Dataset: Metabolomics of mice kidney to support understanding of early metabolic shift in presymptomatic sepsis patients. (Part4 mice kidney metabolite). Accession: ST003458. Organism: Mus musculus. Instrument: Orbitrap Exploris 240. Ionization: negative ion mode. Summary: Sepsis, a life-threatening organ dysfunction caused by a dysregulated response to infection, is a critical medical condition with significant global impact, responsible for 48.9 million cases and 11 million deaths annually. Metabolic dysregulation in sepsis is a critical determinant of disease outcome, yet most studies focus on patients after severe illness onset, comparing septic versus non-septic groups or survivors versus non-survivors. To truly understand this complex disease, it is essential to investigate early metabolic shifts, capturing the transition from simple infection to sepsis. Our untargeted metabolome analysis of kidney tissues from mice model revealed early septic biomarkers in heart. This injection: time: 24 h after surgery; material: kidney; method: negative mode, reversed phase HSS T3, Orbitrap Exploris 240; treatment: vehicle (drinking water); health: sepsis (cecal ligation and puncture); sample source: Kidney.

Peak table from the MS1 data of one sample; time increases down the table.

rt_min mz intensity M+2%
7.97 239.067 1.2e5 -
7.97 223.134 1.0e5 -
7.97 418.041 9.0e4 -
7.97 236.105 8.5e4 -
7.98 394.890 3.6e5 -
7.98 304.909 8.1e4 -
7.98 620.764 7.5e4 -
7.99 435.206 9.1e4 -
8.01 239.129 2.9e5 -
8.02 331.249 2.8e5 -
8.02 223.901 1.0e5 -
8.02 473.996 1.0e5 -
8.02 334.864 8.2e4 -
8.02 195.139 8.2e4 -
8.03 316.948 1.1e5 -
8.04 429.988 1.6e5 -
8.04 419.959 1.3e5 -
8.04 194.082 1.0e5 -
8.06 243.160 1.8e5 -
8.07 492.195 9.5e4 -
8.07 219.952 7.9e4 -
8.08 474.835 1.3e5 -
8.08 226.966 8.8e4 -
8.09 601.323 1.1e5 -
8.11 390.044 2.7e5 -
8.11 380.015 2.1e5 -
8.11 540.821 1.4e5 -
8.11 334.010 1.3e5 -
8.11 344.038 1.3e5 -
8.11 159.916 8.4e4 -
8.11 382.012 8.2e4 -
8.11 336.025 7.5e4 -
8.12 227.165 1.3e5 -
8.12 346.054 1.1e5 -
8.13 411.305 1.8e5 -
8.13 457.312 1.1e5 -
8.19 524.849 9.3e4 -
8.22 494.790 7.5e4 -
8.23 194.082 3.0e5 -
8.27 470.979 2.5e5 -
8.27 456.006 1.3e5 -
8.27 525.988 1.2e5 -
8.27 328.828 7.4e4 -
8.29 792.690 9.3e4 -
8.32 242.944 2.0e5 -
8.32 521.774 9.1e4 -
8.33 223.902 1.0e5 -
8.34 328.904 1.0e5 -
8.35 203.886 2.6e5 -
8.36 101.934 5.4e5 -
8.36 142.914 5.2e5 -
8.36 119.908 4.8e5 -
8.36 157.900 3.0e5 -
8.36 183.856 2.0e5 -
8.36 159.897 1.4e5 -
8.36 121.905 1.4e5 -
8.36 312.836 1.3e5 -
8.36 259.872 1.1e5 -
8.36 235.827 9.2e4 -
8.36 222.841 9.2e4 -
8.36 397.138 7.8e4 -
8.37 133.907 1.5e5 -
8.38 233.930 1.8e5 -
8.39 326.903 3.2e5 -
8.39 618.763 1.0e5 -
8.39 340.854 9.9e4 -
8.39 533.774 8.2e4 -
8.41 343.260 3.2e5 -
8.41 192.993 2.7e5 -
8.41 129.976 9.7e4 -
8.41 131.952 9.4e4 -
8.42 148.879 4.0e5 -
8.42 371.901 9.8e4 -
8.42 222.950 7.6e4 -
8.43 286.051 1.7e5 -
8.43 328.213 1.6e5 -
8.44 193.877 1.3e5 -
8.44 316.875 8.2e4 -
8.45 180.973 3.3e5 -
8.45 149.887 8.6e4 -
8.46 238.875 3.2e5 -
8.46 420.841 1.4e5 -
8.46 299.234 8.3e4 -
8.47 404.846 1.0e5 -
8.47 125.899 7.4e4 -
8.48 239.067 3.5e5 -
8.49 224.895 4.9e5 -
8.49 201.889 4.0e5 -
8.49 180.900 3.0e5 -
8.49 333.135 2.1e5 -
8.49 226.892 1.6e5 -
8.49 161.850 1.5e5 -
8.49 350.125 1.2e5 -
8.49 387.287 8.3e4 -
8.49 248.887 7.6e4 -
8.50 207.837 3.3e5 -
8.50 129.867 1.6e5 -
8.50 230.843 1.3e5 -
8.50 91.912 1.3e5 -
8.50 240.872 1.2e5 -
8.50 401.123 1.2e5 -
8.52 205.840 3.1e5 -
8.52 158.908 1.8e5 -
8.52 228.846 1.8e5 -
8.52 214.867 1.5e5 -
8.52 163.847 1.4e5 -
8.52 388.874 1.1e5 -
8.52 517.968 1.1e5 -
8.53 101.941 4.0e5 -
8.53 200.859 2.7e5 -
8.53 186.904 2.5e5 -
8.53 130.937 2.0e5 -
8.53 212.911 1.9e5 -
8.53 163.897 1.8e5 -
8.53 241.914 1.6e5 -
8.53 150.877 1.3e5 -
8.53 209.834 1.1e5 -
8.53 229.862 9.4e4 -
8.53 201.859 7.6e4 -
8.54 238.937 1.3e5 -
8.54 114.918 1.1e5 -
8.54 147.947 1.0e5 -
8.54 216.864 9.7e4 -
8.55 213.915 3.9e5 -
8.55 289.934 2.4e5 -
8.55 365.140 1.7e5 -
8.55 233.861 9.0e4 -
8.56 252.916 1.8e5 -
8.56 213.873 1.1e5 -
8.56 197.924 7.7e4 -
8.57 203.906 1.6e5 -
8.57 326.830 1.6e5 -
8.58 234.924 4.3e5 -
8.58 293.885 1.1e5 -
8.58 219.951 1.0e5 -
8.58 242.887 8.8e4 -
8.59 472.834 3.2e5 -
8.59 338.859 2.3e5 -
8.60 248.904 2.7e5 -
8.60 123.902 2.0e5 -
8.60 378.918 1.2e5 -
8.60 122.894 9.4e4 -
8.61 243.890 1.8e5 -
8.61 303.913 1.5e5 -
8.61 223.901 1.0e5 -
8.61 476.776 9.8e4 -
8.61 233.155 7.8e4 -
8.63 143.935 1.7e5 -
8.63 183.848 1.1e5 -
8.63 180.906 8.9e4 -
8.63 228.908 7.6e4 -
8.64 253.919 1.3e5 -
8.64 236.929 1.1e5 -
8.64 656.715 9.6e4 -
8.64 193.857 7.8e4 -
8.65 279.905 2.2e5 -
8.65 310.931 1.2e5 -
8.66 488.828 8.7e4 -
8.67 219.951 7.6e4 -
8.68 101.941 3.9e5 -
8.68 443.831 1.1e5 -
8.69 119.908 4.2e5 -
8.69 313.239 2.5e5 -
8.69 247.902 8.4e4 -
8.69 458.161 7.7e4 -
8.69 448.132 7.5e4 -
8.70 169.925 2.2e5 -
8.70 201.867 9.0e4 -
8.70 184.856 8.2e4 -
8.70 225.799 7.4e4 -
8.71 336.859 4.9e5 -
8.71 219.863 1.4e5 -
8.71 456.861 1.3e5 -
8.71 534.805 1.0e5 -
8.71 172.868 8.9e4 -
8.72 219.951 8.8e4 -
8.72 608.809 8.0e4 -
8.74 229.874 8.0e4 -
8.75 123.878 9.0e4 -
8.75 165.894 7.6e4 -
8.76 223.902 1.1e5 -
8.77 388.155 3.2e5 -
8.78 569.206 1.8e5 -
8.78 376.891 1.1e5 -
8.78 544.203 9.1e4 -
8.79 102.949 3.4e5 -
8.79 548.196 2.8e5 -
8.79 624.216 2.4e5 -
8.79 559.176 2.1e5 -
8.79 725.148 1.6e5 -
8.79 647.205 1.1e5 -
8.79 692.203 1.0e5 -
8.79 633.226 9.6e4 -
8.79 561.174 9.5e4 -
8.79 582.180 7.7e4 -
8.80 494.228 3.0e5 -
8.80 579.218 2.7e5 -
8.80 693.211 2.7e5 -
8.80 118.993 2.3e5 -
8.80 737.497 2.1e5 -
8.80 469.264 2.0e5 -
8.80 553.211 1.9e5 -
8.80 131.944 1.3e5 -
8.80 560.181 1.3e5 -
8.80 715.200 1.1e5 -
8.80 217.953 1.0e5 -
8.80 948.483 9.9e4 -
8.80 390.906 9.0e4 -
8.80 629.220 8.3e4 -
8.81 541.263 3.7e5 -
8.81 456.304 3.5e5 -
8.81 913.586 3.4e5 -
8.81 565.239 3.1e5 -
8.81 421.226 3.1e5 -
8.81 132.868 2.9e5 -
8.81 523.289 2.3e5 -
8.81 91.626 2.2e5 -
8.81 906.542 2.1e5 -
8.81 609.251 2.0e5 -
8.81 203.087 2.0e5 -
8.81 188.942 1.9e5 -
8.81 561.232 1.8e5 -
8.81 598.240 1.8e5 -
8.81 572.147 1.7e5 -
8.81 822.611 1.5e5 -
8.81 265.148 1.4e5 -
8.81 197.963 1.3e5 -
8.81 599.242 1.2e5 -
8.81 574.144 1.2e5 -
8.81 945.522 1.2e5 -
8.81 203.074 1.1e5 -
8.81 833.539 1.1e5 -
8.81 501.202 1.1e5 -
8.81 93.957 1.0e5 -
8.81 353.200 1.0e5 -
8.81 611.155 1.0e5 -
8.81 102.826 8.2e4 -
8.81 185.947 8.0e4 -
8.81 593.273 7.7e4 -
8.81 248.922 7.4e4 -
8.82 410.299 4.5e5 -
8.82 625.223 4.5e5 51
8.82 496.284 3.7e5 -
8.82 657.161 3.6e5 26
8.82 530.204 3.0e5 42
8.82 527.275 2.0e5 -
8.82 110.976 1.7e5 -
8.82 455.187 1.5e5 -
8.82 620.222 1.4e5 -
8.82 703.166 1.3e5 47
8.82 761.197 1.1e5 -
8.82 944.518 9.1e4 -
8.82 509.235 8.2e4 -
8.82 229.937 7.8e4 -
8.83 547.204 3.2e5 -
8.83 615.268 2.3e5 -
8.83 548.284 2.2e5 -
8.83 134.865 2.0e5 -
8.83 394.152 1.5e5 -
8.83 403.953 1.5e5 -
8.83 445.149 1.5e5 -
8.83 677.238 9.2e4 -
8.84 255.929 1.5e5 -
8.84 377.162 1.3e5 -
8.84 300.920 9.3e4 -
8.84 393.250 9.1e4 -
8.86 446.161 1.3e5 -
8.86 436.132 1.2e5 -
8.88 219.952 9.4e4 -
8.92 230.843 1.2e5 -
8.93 544.998 1.8e5 -
8.93 530.024 1.1e5 -
8.93 511.962 9.6e4 -
8.93 513.960 8.0e4 -
8.94 379.156 2.8e5 -
8.94 447.144 1.3e5 -
8.94 600.008 8.3e4 -
8.95 457.099 1.2e5 -
8.95 396.146 8.4e4 -
8.96 216.864 1.1e5 -
8.96 525.087 7.8e4 -
8.98 133.907 1.4e5 -
9.05 408.101 1.8e5 -
9.06 398.072 1.2e5 -
9.06 418.130 1.1e5 -
9.08 472.109 5.0e5 62
9.08 393.249 3.7e5 -
9.08 495.115 2.7e5 38
9.08 459.138 2.2e5 -
9.08 514.148 1.6e5 -
9.08 482.138 1.2e5 -
9.08 550.125 7.7e4 -
9.11 119.908 4.5e5 -
9.11 101.941 4.4e5 -
9.11 115.921 4.3e5 -
9.13 304.909 7.7e4 -
9.14 443.332 3.2e5 -
9.14 532.220 1.5e5 -
9.14 542.249 1.4e5 -
9.16 489.214 1.5e5 -
9.16 557.202 1.1e5 -
9.16 506.205 8.6e4 -
9.22 129.976 8.3e4 -
9.26 408.101 3.4e5 29
9.26 421.079 1.4e5 -
9.26 373.204 1.3e5 -
9.26 709.991 9.8e4 -
9.26 510.133 9.0e4 -
9.26 480.103 9.0e4 -
9.26 520.161 8.6e4 -
9.27 398.072 4.8e5 52
9.27 119.908 4.1e5 -
9.27 430.130 1.8e5 -
9.27 418.129 1.2e5 -
9.30 250.145 9.1e4 -
9.34 485.279 4.4e5 -
9.38 223.902 1.0e5 -
9.40 361.167 7.4e4 -
9.41 492.195 4.7e5 30
9.41 529.306 2.7e5 -
9.41 502.224 2.1e5 -
9.41 544.268 1.9e5 -
9.41 564.197 9.0e4 -
9.42 393.172 3.0e5 -
9.42 461.159 1.4e5 -
9.42 515.201 1.1e5 -
9.42 471.115 9.8e4 -
9.42 518.143 9.3e4 -
9.43 115.921 3.2e5 -
9.43 520.140 1.0e5 -
9.43 514.224 8.6e4 -
9.43 410.162 8.2e4 -
9.45 539.102 9.0e4 -
9.46 505.172 2.1e5 -
9.46 457.298 8.3e4 -
9.48 573.332 1.6e5 -
9.53 617.358 1.1e5 -
9.57 223.902 1.3e5 -
9.66 119.908 4.0e5 -
9.72 222.950 8.3e4 -
9.77 312.836 1.9e5 -
9.80 219.952 1.2e5 -
9.91 129.976 8.8e4 -
9.92 337.206 4.0e5 -
9.94 119.908 4.7e5 -
9.94 116.929 3.4e5 -
9.99 606.039 4.5e5 32
9.99 596.010 3.0e5 53
10.00 407.187 1.6e5 -
10.03 588.331 4.4e5 -
10.04 564.331 5.2e5 -
10.05 341.076 2.2e5 -
10.05 299.096 1.2e5 -
10.05 223.901 8.8e4 -
10.05 390.098 8.7e4 -
10.06 500.278 3.2e5 -
10.06 318.070 1.1e5 -
10.09 223.902 1.3e5 -
10.24 381.232 2.9e5 -
10.28 119.908 4.4e5 -
10.31 223.902 1.2e5 -
10.42 425.258 1.5e5 -
10.53 129.867 1.6e5 -
10.54 219.951 1.3e5 -
10.57 223.901 1.2e5 -
10.58 469.284 9.7e4 -
10.62 209.923 8.1e4 -
10.65 426.103 1.0e5 -
10.76 119.908 4.5e5 -
11.04 223.902 1.2e5 -
11.06 214.867 1.9e5 -
11.08 566.346 8.3e4 -
11.15 223.901 1.2e5 -
11.18 219.951 1.2e5 -
11.27 115.921 4.3e5 -
11.28 101.941 4.7e5 -
11.35 223.901 1.2e5 -
11.36 115.921 3.0e5 -
11.42 115.921 2.7e5 -
11.49 115.921 2.8e5 -
11.55 223.902 1.3e5 -
11.61 312.836 2.1e5 -
11.67 223.901 1.1e5 -
11.75 680.058 1.1e5 40
11.75 670.029 8.4e4 56
11.77 101.941 5.3e5 -
11.77 115.921 4.1e5 -
11.81 223.901 1.0e5 -
11.82 322.879 8.1e4 -
11.85 304.909 7.8e4 -
11.87 115.921 2.6e5 -
11.92 223.901 1.3e5 -
11.93 115.921 3.0e5 -
12.05 356.130 1.1e5 -
12.05 223.901 1.1e5 -
12.11 119.908 4.5e5 -
12.11 115.921 4.1e5 -
12.19 223.902 1.2e5 -
12.28 119.908 5.4e5 -
12.28 115.921 3.7e5 -
